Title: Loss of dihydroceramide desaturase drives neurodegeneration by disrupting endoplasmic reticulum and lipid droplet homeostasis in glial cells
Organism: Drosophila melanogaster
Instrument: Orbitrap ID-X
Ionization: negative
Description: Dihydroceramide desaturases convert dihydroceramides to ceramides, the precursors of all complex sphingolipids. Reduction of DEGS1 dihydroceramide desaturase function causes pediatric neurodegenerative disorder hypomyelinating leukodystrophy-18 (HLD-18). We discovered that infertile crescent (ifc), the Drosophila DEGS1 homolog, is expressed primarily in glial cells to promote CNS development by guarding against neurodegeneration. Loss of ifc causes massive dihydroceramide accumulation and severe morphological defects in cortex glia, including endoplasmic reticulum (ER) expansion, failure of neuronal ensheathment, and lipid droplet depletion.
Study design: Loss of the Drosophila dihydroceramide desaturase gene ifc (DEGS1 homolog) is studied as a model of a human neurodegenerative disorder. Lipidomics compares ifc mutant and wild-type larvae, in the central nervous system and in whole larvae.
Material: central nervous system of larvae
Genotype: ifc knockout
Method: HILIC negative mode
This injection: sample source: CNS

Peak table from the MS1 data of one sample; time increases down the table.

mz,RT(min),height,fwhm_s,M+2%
82.030,6.29,1.1e4,159,-
85.277,6.29,1.1e4,9,-
255.229,6.29,1.0e4,20,-
159.031,6.29,8.2e3,36,-
174.957,6.29,7.5e3,46,-
142.051,6.29,7.1e3,11,-
157.123,6.29,7.1e3,31,-
135.045,6.29,6.8e3,25,-
401.130,6.29,5.9e3,9,-
181.052,6.29,5.7e3,25,-
111.020,6.29,5.5e3,20,-
943.259,6.29,5.5e3,7,-
109.041,6.29,4.8e3,22,-
144.057,6.29,4.5e3,9,-
148.052,6.29,4.3e3,25,-
184.001,6.29,4.2e3,14,-
146.024,6.29,4.1e3,7,-
143.036,6.29,4.0e3,9,-
77.014,6.29,4.0e3,9,-
238.108,6.29,3.9e3,9,-
115.040,6.29,3.7e3,36,-
123.020,6.29,3.6e3,12,-
123.900,6.29,3.6e3,16,-
527.104,6.29,3.3e3,9,-
74.991,6.29,3.2e3,9,-
516.157,6.29,3.2e3,7,-
132.056,6.29,3.1e3,11,-
101.023,6.29,3.1e3,14,-
159.894,6.29,3.1e3,22,-
143.108,6.29,3.0e3,27,-
75.914,6.29,3.0e3,7,-
129.038,6.29,2.7e3,12,-
96.985,6.29,2.6e3,14,-
158.047,6.29,2.6e3,61,-
108.045,6.29,2.5e3,59,-
143.071,6.29,2.5e3,55,-
119.035,6.29,2.4e3,20,-
213.186,6.29,2.4e3,14,-
182.047,6.29,2.3e3,20,-
153.030,6.29,2.3e3,12,-
156.895,6.29,2.3e3,20,-
177.040,6.29,2.2e3,9,-
84.020,6.29,2.2e3,22,-
123.902,6.32,1.6e4,113,-
141.021,6.32,1.4e4,238,-
80.965,6.32,1.2e4,105,-
148.040,6.32,1.1e4,53,-
341.092,6.32,1.0e4,9,-
377.086,6.32,9.4e3,11,-
129.018,6.32,8.0e3,11,-
156.946,6.32,5.9e3,24,-
303.053,6.32,5.7e3,7,-
114.056,6.32,5.6e3,16,-
705.206,6.32,4.8e3,7,-
171.067,6.32,4.8e3,22,-
75.915,6.32,4.6e3,7,-
144.975,6.32,4.6e3,12,-
81.046,6.32,4.0e3,18,-
124.040,6.32,3.6e3,13,-
94.030,6.32,3.5e3,12,-
103.015,6.32,3.4e3,11,-
139.051,6.32,3.2e3,16,-
182.036,6.32,3.1e3,18,-
379.083,6.32,2.8e3,11,-
127.897,6.32,2.5e3,29,-
109.942,6.32,2.2e3,24,-
67.030,6.32,2.2e3,14,-
173.046,6.32,2.0e3,20,-
145.052,6.32,2.0e3,20,-
431.105,6.35,1.2e4,12,-
101.024,6.35,1.1e4,18,-
104.034,6.35,1.0e4,7,-
244.059,6.35,9.9e3,13,-
323.029,6.35,9.1e3,9,-
439.076,6.35,9.0e3,12,-
173.494,6.35,8.8e3,18,-
102.055,6.35,6.5e3,11,-
300.049,6.35,6.2e3,9,-
138.031,6.35,6.1e3,7,-
459.045,6.35,5.9e3,12,-
853.226,6.35,5.6e3,7,-
283.259,6.35,4.8e3,20,-
162.031,6.35,4.7e3,36,-
120.057,6.35,4.5e3,16,-
184.985,6.35,4.5e3,11,-
111.056,6.35,4.4e3,16,-
483.147,6.35,4.4e3,11,-
497.134,6.35,4.3e3,9,-
87.045,6.35,4.1e3,24,-
269.212,6.35,4.0e3,16,-
155.065,6.35,4.0e3,11,-
199.170,6.35,3.6e3,14,-
282.252,6.35,3.5e3,11,-
132.929,6.35,3.4e3,46,-
279.233,6.35,3.4e3,20,-
169.098,6.35,3.4e3,16,-
73.029,6.35,3.4e3,15,-
187.097,6.35,2.9e3,20,-
212.835,6.35,2.8e3,24,-
162.893,6.35,2.7e3,20,-
184.052,6.35,2.7e3,33,-
122.025,6.35,2.7e3,14,-
194.047,6.35,2.6e3,22,-
122.036,6.35,2.6e3,27,-
239.140,6.35,2.5e3,35,-
84.009,6.35,2.4e3,11,-
168.020,6.35,2.3e3,27,-
158.082,6.35,2.2e3,27,-
183.067,6.35,2.2e3,22,-
154.942,6.35,2.1e3,35,-
116.035,6.38,2.3e4,14,-
446.153,6.38,2.1e4,7,-
96.969,6.38,1.9e4,25,-
74.024,6.38,1.6e4,13,-
251.004,6.38,8.2e3,14,-
92.022,6.38,6.8e3,68,-
130.041,6.38,6.0e3,27,-
83.024,6.38,5.8e3,24,-
133.041,6.38,5.5e3,24,-
502.143,6.38,5.4e3,12,-
172.063,6.38,5.3e3,20,-
106.041,6.38,5.0e3,28,-
142.051,6.38,4.8e3,9,-
317.028,6.38,4.1e3,7,-
133.014,6.38,4.0e3,12,-
91.040,6.38,3.8e3,16,-
142.041,6.38,3.7e3,16,-
136.040,6.38,3.6e3,37,-
268.916,6.38,3.5e3,7,-
171.139,6.38,3.1e3,7,-
168.050,6.38,3.0e3,20,-
328.981,6.38,2.8e3,14,-
182.059,6.38,2.7e3,13,-
155.036,6.38,2.7e3,14,-
150.989,6.38,2.3e3,9,-
160.051,6.38,2.2e3,55,-
245.093,6.38,2.2e3,11,-
143.025,6.38,2.1e3,9,-
184.002,6.40,5.8e3,13,-
141.030,6.40,4.9e3,11,-
144.020,6.40,3.9e3,14,-
93.019,6.40,3.9e3,92,-
85.004,6.40,2.4e3,20,-
112.040,6.40,2.4e3,17,-
321.131,6.40,2.1e3,7,-
157.087,6.40,2.1e3,18,-
98.025,6.44,2.3e4,18,-
255.229,6.44,9.9e3,7,-
160.025,6.44,8.9e3,7,-
107.025,6.44,6.2e3,9,-
118.051,6.44,5.8e3,15,-
112.052,6.44,5.7e3,15,-
235.954,6.44,5.3e3,7,-
172.958,6.44,4.8e3,9,-
137.036,6.44,4.6e3,15,-
191.020,6.44,4.2e3,16,-
154.026,6.44,3.9e3,20,-
162.031,6.44,3.6e3,7,-
155.046,6.44,3.3e3,7,-
115.051,6.44,3.0e3,14,-
217.022,6.44,2.9e3,25,-
156.041,6.44,2.6e3,35,-
123.056,6.44,2.4e3,13,-
134.036,6.44,2.3e3,24,-
147.056,6.44,2.0e3,6,-
96.959,6.47,1.7e4,7,-
100.986,6.47,9.4e3,144,-
116.927,6.47,8.7e3,9,-
99.926,6.47,8.5e3,7,-
229.012,6.47,7.9e3,7,-
184.986,6.47,5.9e3,13,-
156.946,6.47,5.1e3,22,-
137.940,6.47,4.3e3,30,-
88.004,6.47,4.1e3,19,-
195.906,6.47,3.9e3,7,-
142.041,6.47,3.4e3,8,-
118.041,6.47,3.2e3,24,-
93.035,6.47,2.5e3,9,-
129.030,6.47,2.4e3,35,-
91.021,6.50,2.6e4,13,-
120.996,6.50,4.2e3,11,-
170.997,6.50,3.8e3,15,-
87.045,6.50,3.4e3,30,-
98.967,6.50,2.0e3,8,-
214.045,6.53,2.5e4,8,-
258.039,6.53,1.5e4,11,-
139.007,6.53,1.2e4,13,-
122.907,6.53,7.9e3,9,-
118.951,6.53,2.6e3,9,-
312.027,6.56,4.9e3,9,-
196.891,6.56,2.4e3,42,-
610.802,6.62,1.9e4,17,-
488.880,6.62,7.7e3,13,-
196.951,6.62,5.8e3,13,-
414.848,6.62,4.7e3,30,-
125.900,6.62,3.6e3,28,-
176.933,6.65,2.7e4,9,-
194.938,6.65,2.0e4,15,-
158.923,6.65,5.2e3,17,-
194.941,6.65,5.0e3,11,-
